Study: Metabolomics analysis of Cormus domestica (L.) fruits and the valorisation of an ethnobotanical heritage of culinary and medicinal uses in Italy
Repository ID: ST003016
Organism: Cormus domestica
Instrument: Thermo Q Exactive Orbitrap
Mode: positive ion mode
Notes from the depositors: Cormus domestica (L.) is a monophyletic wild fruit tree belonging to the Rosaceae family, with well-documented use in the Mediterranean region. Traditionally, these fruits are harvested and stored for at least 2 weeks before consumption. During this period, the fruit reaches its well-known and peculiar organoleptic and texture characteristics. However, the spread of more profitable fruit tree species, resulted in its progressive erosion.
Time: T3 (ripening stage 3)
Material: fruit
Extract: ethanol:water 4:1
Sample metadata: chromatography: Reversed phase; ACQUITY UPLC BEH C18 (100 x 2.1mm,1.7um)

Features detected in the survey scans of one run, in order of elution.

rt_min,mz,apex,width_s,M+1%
0.50,230.1133,1.8e6,1,-
0.50,114.0547,1.8e6,8,-
0.50,232.1174,1.8e6,3,-
0.50,207.0859,1.7e6,4,-
0.50,195.0860,1.6e6,7,-
0.50,337.0750,1.5e6,5,-
0.50,192.0501,1.3e6,3,-
0.50,200.0632,1.3e6,3,-
0.50,194.0737,1.1e6,7,-
0.50,197.0805,9.9e5,5,-
0.50,157.0493,6.7e6,6,-
0.50,153.0754,5.1e6,5,-
0.50,178.1223,5.1e6,2,-
0.50,189.1229,4.8e6,3,-
0.50,175.1075,4.6e6,2,-
0.50,131.0700,4.5e6,5,-
0.50,121.0394,4.1e6,3,-
0.50,234.0968,3.9e6,3,-
0.50,284.0985,3.5e6,3,-
0.50,223.0807,3.5e6,4,-
0.50,197.1015,3.0e6,3,-
0.50,116.0752,2.7e6,2,-
0.50,225.0154,2.4e6,4,-
0.50,171.0647,2.3e6,6,-
0.50,132.0652,1.9e6,4,-
0.50,173.0445,1.9e6,8,-
0.50,149.0805,1.9e6,3,-
0.50,200.0912,1.9e6,3,-
0.50,179.0699,1.9e6,5,-
0.50,671.1995,1.8e6,3,-
0.50,168.0878,1.8e6,2,-
0.50,137.0595,1.7e6,12,-
0.50,397.1229,1.4e6,1,-
0.50,243.0261,1.4e6,4,-
0.50,138.0911,1.2e6,2,-
0.50,311.0791,1.1e6,1,-
0.51,101.0595,8.6e6,5,-
0.51,509.1469,8.6e6,3,22
0.51,101.0231,8.5e6,7,-
0.51,164.0630,6.7e6,6,-
0.51,504.1915,5.0e6,3,-
0.51,228.1437,4.8e6,3,-
0.51,135.0649,4.2e6,5,-
0.51,291.0833,3.4e6,3,-
0.51,105.0544,3.2e6,5,-
0.51,293.0978,2.9e6,2,-
0.51,70.0367,2.8e6,4,-
0.51,173.0808,2.7e6,4,-
0.51,75.0439,2.6e6,5,-
0.51,143.0699,2.5e6,6,-
0.51,274.0917,2.3e6,2,-
0.51,202.0706,2.0e6,3,-
0.51,245.0764,2.0e6,2,-
0.51,131.0102,1.9e6,3,-
0.51,173.0554,1.9e6,3,-
0.51,179.0912,1.6e6,2,-
0.51,460.2016,1.4e6,1,-
0.51,481.1155,1.3e6,3,-
0.51,113.0595,7.6e6,5,-
0.51,139.0387,6.2e6,6,-
0.51,200.1124,6.2e6,3,-
0.51,280.1386,5.7e6,3,-
0.51,113.0343,5.3e6,3,-
0.51,300.1650,3.8e6,3,-
0.51,522.2022,3.1e6,3,-
0.51,71.0126,2.2e6,7,-
0.51,183.0969,1.9e6,4,-
0.51,155.0336,1.4e6,14,-
0.51,112.9996,1.3e6,3,-
0.52,72.0806,8.1e6,3,-
0.52,385.1312,7.8e6,3,-
0.52,527.1575,6.5e6,3,23
0.52,387.1468,4.0e6,3,-
0.52,189.0757,2.7e6,4,-
0.52,155.0700,1.9e6,7,-
0.52,121.0645,1.7e6,3,-
0.52,127.0449,1.3e6,5,-
0.52,689.2100,1.2e6,2,-
0.52,212.1124,3.3e6,6,-
0.52,127.0153,1.7e6,2,-
0.52,211.1438,1.4e6,347,-
0.52,707.2206,1.3e6,1,-
0.52,228.1072,1.0e6,3,-
0.53,275.0734,8.1e6,2,8
0.53,290.0756,4.6e6,3,-
0.53,317.0839,2.8e6,3,-
0.53,291.0685,2.4e6,4,-
0.53,349.1099,2.3e6,3,-
0.53,125.0595,2.1e6,5,-
0.53,244.0788,2.1e6,4,-
0.53,298.0614,1.6e6,1,-
0.53,89.0595,1.5e6,8,-
0.53,191.0913,1.4e6,4,-
0.53,287.0733,1.4e6,2,-
0.53,414.0450,1.3e6,2,-
0.53,405.0500,1.2e6,2,-
0.53,245.0265,1.1e6,2,-
0.53,117.0180,1.0e6,5,-
0.53,127.0748,9.8e5,3,-
0.54,125.0231,6.7e6,15,-
0.54,335.0943,6.0e6,6,-
0.54,131.0336,3.4e6,12,-
0.54,305.0842,3.0e6,6,-
0.54,395.1155,2.7e6,2,-
0.54,397.0947,1.8e6,2,-
0.54,245.0628,1.8e6,3,-
0.54,200.0439,1.7e6,2,-
0.54,228.0838,1.6e6,2,-
0.54,197.1283,1.5e6,270,-
0.54,345.0787,1.2e6,3,-
0.54,377.0684,1.2e6,3,-
0.54,177.0389,1.1e6,9,-
0.54,333.0788,1.1e6,3,-
0.54,176.0633,9.8e5,3,-
0.54,324.0133,9.4e5,3,-
0.54,395.0790,3.6e6,3,21
0.54,189.0729,2.4e6,2,-
0.54,196.0813,1.8e6,8,-
0.54,245.1281,1.5e6,12,-
0.54,296.0574,1.4e6,2,-
0.54,119.0337,1.3e6,13,-
0.54,426.0084,1.1e6,3,-
0.54,369.0113,1.1e6,4,-
0.55,104.1068,4.0e6,2,-
0.55,219.0832,2.8e6,5,-
0.55,149.0442,2.0e6,9,-
0.55,267.0545,1.9e6,3,-
0.55,302.0587,1.8e6,3,-
0.55,368.0031,1.7e6,5,-
0.55,141.0179,1.7e6,15,-
0.55,303.0679,1.6e6,3,-
0.55,359.0082,1.1e6,4,-
0.55,379.0020,1.0e6,2,-
0.55,201.0365,1.6e6,11,-
0.55,151.0963,1.2e6,24,-
0.55,173.0415,9.3e5,2,-
0.56,172.9844,3.8e6,3,-
0.56,256.1018,1.6e6,7,-
0.56,256.1386,1.3e6,3,-
0.56,344.1545,1.2e6,3,-
0.56,176.1278,1.1e6,5,-
0.57,330.1390,3.0e6,4,-
0.57,177.0228,2.2e6,4,-
0.57,231.0262,2.1e6,4,-
0.57,377.0051,2.0e6,3,-
0.57,244.0336,1.7e6,4,-
0.57,376.0055,1.5e6,3,-
0.57,332.9599,1.1e6,3,-
0.57,99.0074,9.4e5,5,-
0.57,135.0285,4.3e6,5,-
0.57,330.9632,1.9e6,3,-
0.57,324.9695,1.6e6,4,-
0.57,340.1234,1.1e6,3,-
0.57,329.9637,9.3e5,3,-
0.58,152.0549,6.2e6,3,-
0.58,322.9696,2.9e6,4,-
0.58,306.9968,2.3e6,4,-
0.58,277.9716,1.5e6,4,-
0.58,446.9876,9.8e5,3,-
0.58,130.0496,8.3e6,6,6
0.58,321.9614,4.9e6,4,-
0.58,238.0917,4.0e6,5,-
0.58,293.0081,2.8e6,4,-
0.58,240.1437,2.6e6,5,-
0.58,312.9665,2.2e6,4,-
0.58,152.0471,1.7e6,30,-
0.58,291.0193,1.5e6,4,-
0.58,300.1285,1.2e6,3,-
0.58,328.1596,1.1e6,3,-
0.58,187.0602,1.1e6,9,-
0.58,344.9927,1.0e6,4,-
0.58,312.1285,9.3e5,5,-
0.59,154.0020,4.5e6,3,-
0.59,221.0126,1.7e6,3,-
0.59,140.0704,1.0e6,11,-
0.59,238.1281,5.2e6,3,9
0.59,183.0047,1.1e6,5,-
0.60,379.9666,1.2e6,5,-
0.60,218.9808,1.8e6,3,-
0.60,234.9532,1.1e6,3,-
0.60,233.9453,9.9e5,3,-
0.61,310.1493,1.5e6,5,-
0.63,221.0418,3.3e6,2,-
0.65,229.1544,9.0e6,4,11
0.65,123.0472,1.7e6,8,-
0.68,222.0605,9.0e6,4,12
0.68,227.0159,8.3e6,4,9
0.68,169.0130,2.2e6,3,-
0.68,250.0918,1.4e6,4,-
0.69,255.2316,2.2e6,127,-
0.69,283.2630,2.2e6,128,-
0.69,212.0074,1.6e6,4,-
0.69,247.1285,1.5e6,4,-
0.69,206.0257,1.1e6,8,-
0.70,193.0341,8.1e6,6,7
0.70,241.1543,3.5e6,11,12
0.70,111.0075,6.9e6,5,5
0.70,157.0130,5.5e6,4,9
0.70,275.0734,5.3e6,6,-
0.70,407.0428,4.8e6,4,13
